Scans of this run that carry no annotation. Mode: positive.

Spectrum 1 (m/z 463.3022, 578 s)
139.0378:23 141.0561:17 194.1170:17 222.1133:65 239.0544:19 242.9570:16 351.1741:67 352.1790:28 461.3920:14 463.3011:100

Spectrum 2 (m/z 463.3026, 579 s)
111.0413:28 139.0396:39 222.1117:85 239.0527:50 263.1604:29 291.1577:41 351.1777:48 352.1815:19 461.3387:31 463.3029:100

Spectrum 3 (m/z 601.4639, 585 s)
162.1296:9 163.1166:13 167.1057:8 233.1732:8 254.1372:9 255.1603:8 391.2299:9 598.4298:10 599.4686:11 601.4652:100

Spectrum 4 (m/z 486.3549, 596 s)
153.0885:8 167.0712:6 181.0879:15 244.0962:7 262.0998:12 321.1198:9 374.2291:42 375.2318:18 453.3214:6 486.3540:100

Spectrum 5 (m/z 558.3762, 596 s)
149.0578:20 205.1675:12 223.0578:15 386.2309:34 387.2285:15 446.2511:41 448.2657:20 498.3530:49 499.3583:21 558.3745:100

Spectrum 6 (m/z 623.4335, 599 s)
234.1476:34 278.1382:100 279.1391:22 294.1696:72 398.1801:31 399.1862:25 450.2838:29 510.3043:81 511.3076:23 623.4329:64

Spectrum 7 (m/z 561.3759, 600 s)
237.1116:30 238.1195:6 239.1183:5 449.2502:8 451.2638:7 501.3824:4 559.3741:8 559.4417:6 559.5207:6 561.3746:100

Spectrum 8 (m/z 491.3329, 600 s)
87.0835:6 167.0758:6 169.0853:9 267.0811:8 271.0290:6 319.1918:6 379.2086:41 433.3232:6 489.2981:6 491.3337:100

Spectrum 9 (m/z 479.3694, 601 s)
176.1031:16 197.1133:15 208.0616:12 236.0557:30 292.1165:30 293.1241:11 301.1402:10 348.1795:13 366.1939:11 479.3687:100

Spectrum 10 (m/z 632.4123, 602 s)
305.2510:12 381.2669:10 390.2485:9 408.1639:31 520.2868:54 521.2817:21 561.3792:8 629.4448:13 630.4382:13 632.4134:100

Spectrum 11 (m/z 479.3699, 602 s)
197.1096:16 208.0586:24 218.0424:17 236.0555:29 292.1181:34 293.1179:18 310.1294:12 348.1858:12 366.1885:22 479.3673:100

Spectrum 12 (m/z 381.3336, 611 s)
83.0953:12 85.1061:11 167.0618:9 186.1255:9 214.2489:8 323.3286:10 361.9243:12 363.3136:13 379.3055:14 381.3322:100

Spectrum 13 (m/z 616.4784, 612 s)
177.0882:37 265.1814:29 286.1780:21 345.2163:49 346.2199:23 373.2045:31 391.2178:26 457.3313:21 614.5256:23 616.4783:100

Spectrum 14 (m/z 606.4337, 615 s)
276.1607:31 297.2065:9 304.1544:13 322.1639:100 323.1673:26 434.2897:22 435.2871:12 493.2762:14 547.3979:11 603.4009:16

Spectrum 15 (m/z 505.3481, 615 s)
173.0132:6 190.1636:7 393.2250:53 394.2228:15 395.2318:13 457.2757:8 503.2866:23 503.3538:9 503.4941:6 505.3447:100

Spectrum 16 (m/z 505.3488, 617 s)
95.0511:18 169.0490:25 393.2261:77 394.2279:16 395.2397:42 413.2594:13 457.2690:17 503.2834:25 503.3656:18 505.3476:100

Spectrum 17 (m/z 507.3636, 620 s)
193.0465:6 283.1149:7 366.3204:5 393.2243:8 395.2377:31 396.2401:10 504.3193:5 505.3496:16 505.3890:10 507.3653:100

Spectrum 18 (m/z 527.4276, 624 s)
167.0311:5 198.9225:5 208.0674:5 211.2076:6 257.1328:5 265.1833:5 271.2289:5 525.3607:6 525.8625:9 527.4291:100

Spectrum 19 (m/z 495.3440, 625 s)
88.0807:14 96.0890:12 179.1410:12 220.9022:12 315.1454:12 365.1653:17 383.2224:33 455.3105:25 463.5624:11 495.3427:100

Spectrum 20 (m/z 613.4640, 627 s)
169.0498:44 195.0657:34 197.0765:36 221.0462:37 223.0614:35 239.0541:35 241.0692:100 242.0721:30 299.0606:46 355.0677:28

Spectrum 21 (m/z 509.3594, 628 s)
181.1982:9 255.2109:9 311.2087:9 311.2928:9 371.1571:9 376.2281:9 397.2354:11 439.1990:9 507.3434:28 509.3594:100

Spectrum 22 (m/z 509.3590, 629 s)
123.0825:9 127.0372:8 169.1159:9 274.2720:8 327.2473:9 397.2365:24 464.4826:8 507.3150:21 507.3704:9 509.3567:100

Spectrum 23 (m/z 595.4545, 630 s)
190.1193:13 192.1352:15 236.1334:10 264.1214:17 282.1378:11 313.1996:10 406.1810:22 518.3113:9 593.3683:11 595.4517:100

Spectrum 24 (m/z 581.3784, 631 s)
192.1391:14 257.1194:7 264.1235:7 469.2507:14 470.2572:11 497.2924:9 498.2805:7 539.3314:7 579.4167:7 581.3793:100

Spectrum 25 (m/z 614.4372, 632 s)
221.0460:7 221.0782:6 390.1852:5 502.3140:24 503.3163:13 507.2937:6 556.4280:6 611.9078:5 612.4183:5 614.4355:100

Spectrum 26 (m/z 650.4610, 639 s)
224.7657:16 535.3176:33 549.3867:16 589.4332:20 590.4575:16 610.3135:18 647.4468:43 647.5833:17 648.4450:45 650.4625:100

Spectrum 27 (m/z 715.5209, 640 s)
221.0764:16 283.0778:16 321.1327:14 421.2577:17 603.3716:19 686.5009:15 689.5225:17 713.5054:25 713.6080:20 715.5187:100

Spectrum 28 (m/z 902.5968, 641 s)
275.1455:7 293.1821:9 406.1851:8 483.3552:8 747.5104:8 800.5083:8 898.6314:8 899.6132:12 900.5751:47 902.5958:100

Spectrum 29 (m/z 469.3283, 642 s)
116.0513:13 134.0874:11 172.1307:11 242.9550:18 329.1790:12 332.2218:11 411.2255:13 467.3746:70 467.5311:11 469.3276:100

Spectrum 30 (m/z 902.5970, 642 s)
163.0446:7 203.1248:7 230.1414:9 244.1687:7 380.2199:6 612.3929:7 842.5784:9 899.5798:14 900.5748:20 902.5943:100

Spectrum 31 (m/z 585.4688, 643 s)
85.0292:8 213.0664:8 266.1358:8 282.2755:11 299.3052:8 313.1933:9 542.3369:9 583.4008:8 583.4539:10 585.4686:100

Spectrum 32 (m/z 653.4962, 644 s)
166.1740:4 179.1064:4 267.0818:6 313.1994:5 371.2369:6 539.4103:5 650.4624:10 651.4585:8 651.5261:11 653.4979:100

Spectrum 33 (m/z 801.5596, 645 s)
237.1071:15 247.0985:14 293.1773:19 335.2171:19 346.8582:13 349.1574:16 741.5384:45 742.5410:15 746.5058:14 801.5549:100

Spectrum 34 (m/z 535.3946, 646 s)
281.2932:28 282.2775:100 283.2816:17 299.3021:23 300.3065:11 378.2993:8 421.2554:12 423.2669:7 533.3685:10 535.3952:45

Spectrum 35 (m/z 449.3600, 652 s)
149.0253:40 172.2014:15 176.0654:14 337.2326:26 342.1987:14 390.3655:13 400.2360:17 447.2885:36 447.3366:19 449.3586:100

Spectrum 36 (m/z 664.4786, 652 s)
278.1394:11 334.2022:6 436.2669:8 492.3357:6 508.3536:6 550.3730:24 552.3516:25 553.3588:10 662.4960:100 664.4783:75

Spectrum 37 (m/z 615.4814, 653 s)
169.0487:9 177.0888:100 178.0909:9 193.1201:41 241.0724:11 309.2036:26 337.2353:35 338.2369:10 469.3471:10 470.3553:11

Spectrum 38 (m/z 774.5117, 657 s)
235.1654:11 242.2849:11 390.2235:13 422.2673:9 504.2907:10 617.4747:10 646.4126:10 688.4764:11 770.5185:11 774.5118:100

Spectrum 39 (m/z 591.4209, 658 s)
212.0776:11 310.3133:14 435.3107:18 461.2865:10 479.2909:25 538.5231:10 588.5507:42 589.3630:14 589.4351:20 591.4205:100

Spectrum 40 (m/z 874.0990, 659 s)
117.0914:33 175.1319:67 215.1423:43 325.1938:26 331.2305:42 619.3860:26 734.4963:32 871.1090:39 871.6284:35 874.0950:100

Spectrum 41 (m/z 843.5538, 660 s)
87.0434:22 200.1186:23 229.1416:30 258.1589:18 353.1690:17 622.4284:17 839.6225:31 840.6572:18 841.5971:22 843.5556:100

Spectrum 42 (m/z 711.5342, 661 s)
237.0751:14 239.0912:19 246.1505:14 335.2167:17 424.2741:16 596.4000:16 707.5272:35 708.5320:29 709.5287:26 711.5336:100

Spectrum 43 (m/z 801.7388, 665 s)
101.0590:14 131.0612:13 175.1796:12 200.1689:12 230.2018:14 295.1931:17 735.6608:13 742.7166:15 799.8041:12 801.7375:100

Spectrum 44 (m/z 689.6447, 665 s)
223.1151:30 283.1092:21 299.1254:30 418.3462:29 578.5140:26 686.6006:23 687.6190:29 687.6413:27 687.6619:27 689.6481:100

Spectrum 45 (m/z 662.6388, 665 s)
105.0224:12 420.4055:7 438.3574:6 478.4277:5 550.4976:10 551.4402:6 551.4893:7 659.5591:6 660.6195:7 662.6418:100

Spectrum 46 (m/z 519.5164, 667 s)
121.1305:15 143.1164:22 161.0763:13 237.1978:12 361.4153:14 516.4753:21 517.4012:14 517.4524:18 517.5396:16 519.5150:100

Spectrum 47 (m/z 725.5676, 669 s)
294.1339:100 295.1359:45 308.1509:23 312.1425:36 391.2753:25 392.2061:22 536.3907:20 685.4326:22 722.5130:33 723.5267:24

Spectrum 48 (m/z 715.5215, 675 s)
455.1954:14 515.3873:25 603.3954:17 647.4531:21 648.4468:19 649.4639:34 650.4635:30 660.3449:19 661.3525:14 715.5209:100

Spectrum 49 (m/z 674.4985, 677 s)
153.0560:24 213.0760:16 480.3549:34 563.3752:18 592.4911:17 594.5075:17 614.4713:41 616.4835:23 671.5514:18 674.4983:100

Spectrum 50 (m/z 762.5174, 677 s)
193.1281:28 213.0721:27 508.3244:29 591.4326:20 630.3928:22 647.3616:21 759.5140:39 759.5720:53 760.5166:100 762.5181:80

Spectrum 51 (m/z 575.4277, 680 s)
187.1484:17 205.1591:32 223.1650:10 233.1524:13 251.1646:20 269.1730:22 515.3998:14 573.4148:20 573.4756:10 575.4240:100

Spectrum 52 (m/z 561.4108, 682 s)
173.1362:14 296.1096:15 337.1596:48 338.1663:17 449.2892:97 450.2852:27 451.2983:22 559.3788:64 559.5123:53 561.4127:100

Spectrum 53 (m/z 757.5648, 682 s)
203.1304:17 211.0588:33 251.2030:15 645.4317:19 648.4048:23 700.4748:16 730.5545:21 754.4966:21 755.5378:19 757.5682:100

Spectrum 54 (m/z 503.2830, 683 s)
113.9111:14 168.0705:16 184.8882:15 278.1608:14 298.0284:14 400.2438:13 457.2760:24 501.4377:21 501.4782:14 503.2824:100

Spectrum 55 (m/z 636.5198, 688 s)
179.0695:18 190.1217:27 216.1056:20 220.0977:32 225.0755:18 262.1104:46 264.1228:100 265.1265:26 280.1139:33 311.2992:16

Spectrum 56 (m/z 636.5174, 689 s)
95.0901:15 163.1162:17 191.1221:18 192.1382:33 225.0739:27 236.1289:21 263.1114:17 264.1223:100 265.1257:27 282.1274:19

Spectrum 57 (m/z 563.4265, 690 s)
299.3029:9 310.3142:7 449.2895:13 451.3019:29 452.2979:10 515.3199:9 561.3212:29 561.3661:6 561.4098:16 563.4260:100

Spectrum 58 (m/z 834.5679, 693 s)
101.0722:19 288.1588:20 334.1688:24 761.6113:24 774.5457:33 775.5422:31 830.5854:48 831.5908:37 832.5779:24 834.5679:100

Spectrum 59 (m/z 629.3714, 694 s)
221.0200:3 335.1772:3 342.3705:3 393.2960:3 458.2990:3 481.3065:3 516.3301:4 521.3560:3 614.0409:3 629.3703:100

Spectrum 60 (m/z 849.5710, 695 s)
122.0984:21 345.2133:17 547.3984:16 785.5836:23 788.5593:18 845.5993:61 846.6180:32 847.5459:72 847.6879:19 849.5657:100

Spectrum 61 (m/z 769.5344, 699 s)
145.0475:19 227.0913:14 421.2543:100 422.2589:24 477.3108:23 478.3206:13 479.3363:14 654.4965:34 666.5359:17 765.5330:22

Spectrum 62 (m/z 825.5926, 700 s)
199.0314:16 273.1732:16 323.2933:22 345.2089:36 345.2567:27 346.2219:18 388.2472:65 389.2021:15 477.3189:18 825.5923:100

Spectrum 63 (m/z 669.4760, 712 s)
204.1404:13 418.2435:33 474.3136:100 475.3182:12 529.8726:12 530.3745:88 531.3726:52 532.3845:15 586.4342:94 587.4389:24

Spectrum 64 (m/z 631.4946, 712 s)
175.1327:16 418.2449:30 474.3105:96 475.3189:16 521.3372:24 530.3762:100 531.3743:43 586.4371:37 587.4435:32 629.5366:17

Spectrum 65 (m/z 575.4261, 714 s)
249.1498:14 322.8926:18 351.1765:18 463.2988:25 509.2740:15 527.3585:25 569.8903:16 573.3632:16 573.4383:15 575.4210:100

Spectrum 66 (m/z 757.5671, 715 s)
281.0552:5 297.0785:3 299.0610:5 355.0734:6 429.0941:3 432.2471:4 515.3809:4 645.4429:11 646.4429:5 757.5696:100

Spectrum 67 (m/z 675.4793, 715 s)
238.1765:8 530.3729:17 563.3535:12 586.4393:10 592.4892:7 614.4734:7 615.4700:7 616.4599:7 672.5340:8 675.4820:100

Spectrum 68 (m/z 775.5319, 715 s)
124.0858:10 161.0605:11 187.0868:10 215.1400:11 283.0811:14 289.8488:11 395.8949:10 772.4922:14 773.5369:15 775.5313:100

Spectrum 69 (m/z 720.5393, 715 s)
234.1452:29 281.1627:24 340.1787:24 530.3766:24 564.4272:22 586.4400:22 587.4820:22 608.4197:42 609.4152:21 720.5402:100

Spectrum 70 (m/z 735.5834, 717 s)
363.2601:16 391.2556:100 392.2569:35 409.2684:19 521.3967:47 575.4305:16 623.4553:13 733.4131:13 733.5401:23 735.5810:13

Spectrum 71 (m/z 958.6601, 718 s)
173.1491:7 408.1959:7 463.2532:7 477.3037:7 599.2996:7 746.7988:8 757.5591:8 928.0122:7 956.6556:13 958.6586:100

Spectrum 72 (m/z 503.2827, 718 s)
121.1035:18 126.0312:14 132.9825:17 134.0184:15 319.1389:14 347.8073:15 373.2287:17 457.2788:28 501.4683:20 503.2812:100

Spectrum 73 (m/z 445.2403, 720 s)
94.0229:21 165.0842:17 176.0614:19 179.1437:18 340.9236:16 341.1931:19 399.2345:35 400.2354:17 443.3753:18 445.2341:100

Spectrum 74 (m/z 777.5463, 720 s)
203.0668:6 216.9196:6 265.0691:8 266.0686:6 663.4105:6 665.4186:11 715.5186:9 717.5274:6 775.5331:86 777.5483:100

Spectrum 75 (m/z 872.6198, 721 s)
195.1385:5 392.2603:5 407.0394:5 407.7415:5 420.2022:6 481.2460:5 796.5358:5 834.0130:5 870.6079:22 872.6192:100

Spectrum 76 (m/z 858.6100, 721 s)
237.1161:17 293.1713:20 309.0957:20 311.1123:21 423.3098:16 587.5507:15 751.4607:14 777.5445:15 856.5776:21 858.6047:100

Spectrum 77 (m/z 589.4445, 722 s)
94.0905:15 95.0862:18 219.1776:21 265.1843:22 433.2747:16 586.4692:19 587.4592:22 587.4916:25 587.5481:42 589.4415:100

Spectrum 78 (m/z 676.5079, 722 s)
307.2224:36 360.9272:25 370.2585:22 482.3754:25 563.3499:24 564.3902:29 594.5225:26 616.4932:32 674.5008:93 676.5045:100

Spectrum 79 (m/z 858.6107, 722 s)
117.0967:14 265.1091:23 275.0910:21 279.1900:16 293.0958:14 294.1799:16 311.1170:23 349.1436:20 856.6217:20 858.6028:100

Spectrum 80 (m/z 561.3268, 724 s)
130.1620:18 140.0712:17 305.2204:19 325.3125:17 411.8915:17 515.3300:51 527.3503:16 559.3829:100 559.5176:88 561.3239:72

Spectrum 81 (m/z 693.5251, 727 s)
174.1631:16 233.1729:24 308.1510:14 458.2741:14 553.3312:15 647.4545:14 691.4601:22 691.5225:34 691.8174:16 693.5286:100

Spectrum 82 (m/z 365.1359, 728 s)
90.9812:100 105.0337:93 121.1605:65 149.1324:93 158.9599:70 176.0680:77 183.1872:95 216.2121:57 231.0594:62 255.0430:83

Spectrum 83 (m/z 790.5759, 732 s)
87.0408:10 348.1836:8 376.1761:12 394.1953:9 408.1939:9 460.3065:6 573.5314:7 618.4375:8 786.5919:7 790.5749:100

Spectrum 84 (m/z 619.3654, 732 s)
132.0990:16 172.0681:16 226.9500:15 309.3248:17 383.2221:19 447.2176:16 573.3679:17 616.5815:18 617.4749:24 619.3655:100

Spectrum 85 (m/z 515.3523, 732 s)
176.0282:13 178.0729:14 231.9725:14 284.2579:15 330.0151:16 413.2435:13 448.9724:17 469.3063:27 513.3949:21 515.3541:100

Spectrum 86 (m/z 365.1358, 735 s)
107.0873:66 130.1577:55 162.0505:58 185.8794:63 192.1378:100 238.0038:49 305.1583:60 321.9121:53 349.3241:52 365.1359:61

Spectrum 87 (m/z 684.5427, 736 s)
113.1343:19 157.1073:20 202.9869:17 239.0543:100 257.0656:30 295.1218:35 314.1372:29 316.2982:16 351.1774:19 425.2537:64

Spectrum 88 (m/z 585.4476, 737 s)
138.0898:11 205.1981:12 225.1204:11 234.1330:12 326.3115:17 345.1609:13 432.3307:12 582.3560:11 583.3891:14 585.4479:100

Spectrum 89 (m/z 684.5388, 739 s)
149.0583:23 177.0559:11 221.0428:25 239.0544:100 240.0567:12 241.0699:11 257.0645:22 295.1133:15 313.1280:25 577.3699:26

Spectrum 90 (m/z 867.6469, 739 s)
107.9733:32 117.0921:37 290.1724:39 362.1593:78 363.1583:36 380.1691:57 812.5924:34 865.4017:34 865.6327:40 867.6476:100

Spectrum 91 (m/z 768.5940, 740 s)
322.1281:78 333.2005:39 340.1344:39 391.2814:84 416.8029:40 424.2650:100 480.3287:45 554.4095:45 765.5294:52 766.5092:41

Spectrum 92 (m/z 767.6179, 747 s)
276.1308:29 278.1373:82 290.1306:25 322.1294:100 335.2188:37 378.1884:25 391.2815:64 424.2685:30 442.2825:32 765.5261:70

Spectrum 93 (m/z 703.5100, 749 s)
226.9589:24 277.1798:24 519.3644:52 591.3818:26 645.3651:32 646.3729:20 701.4260:49 701.5042:23 701.5225:27 703.5107:100

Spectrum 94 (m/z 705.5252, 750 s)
305.1870:12 325.2030:12 460.7588:11 643.4875:11 644.4900:13 645.4962:22 702.4314:17 702.5615:11 703.5071:88 705.5238:100

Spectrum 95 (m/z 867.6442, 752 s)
130.1569:15 345.2431:9 350.6980:11 391.2617:10 430.2938:13 521.3889:10 762.6436:11 810.5867:10 865.5806:12 867.6406:100

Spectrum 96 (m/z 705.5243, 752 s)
199.0977:21 226.9471:16 269.1706:21 325.2031:24 343.2166:16 533.3830:21 571.8483:14 637.8405:14 703.5112:100 705.5275:86

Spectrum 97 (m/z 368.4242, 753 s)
96.9249:4 123.1135:4 130.1664:4 167.1597:4 175.0381:3 183.1867:4 279.3360:4 324.3251:10 337.0002:5 368.4232:100

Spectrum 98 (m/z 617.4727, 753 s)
141.0893:32 158.9635:31 270.8952:42 280.1972:30 495.5906:31 503.3387:35 508.3732:31 615.4621:57 615.5732:41 617.4662:100

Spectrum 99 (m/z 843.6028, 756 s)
203.1243:8 229.1467:6 343.1985:7 761.6087:6 762.5900:9 783.5860:12 785.5894:9 787.6069:6 841.8781:6 843.6039:100

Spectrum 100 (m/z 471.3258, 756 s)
111.0792:14 175.0373:12 284.2540:10 285.2738:12 286.0331:11 358.8140:15 469.2669:12 469.3186:14 469.3796:17 471.3276:100

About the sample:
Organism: Achromobacter xylosoxidans
Mass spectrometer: maXis
Preparation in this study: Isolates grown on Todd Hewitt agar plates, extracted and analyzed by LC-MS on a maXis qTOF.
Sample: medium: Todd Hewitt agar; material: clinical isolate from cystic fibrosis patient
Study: CF Strains Todd Hewitt Agar
Keywords: Cystic fibrosis, bacterial isolates
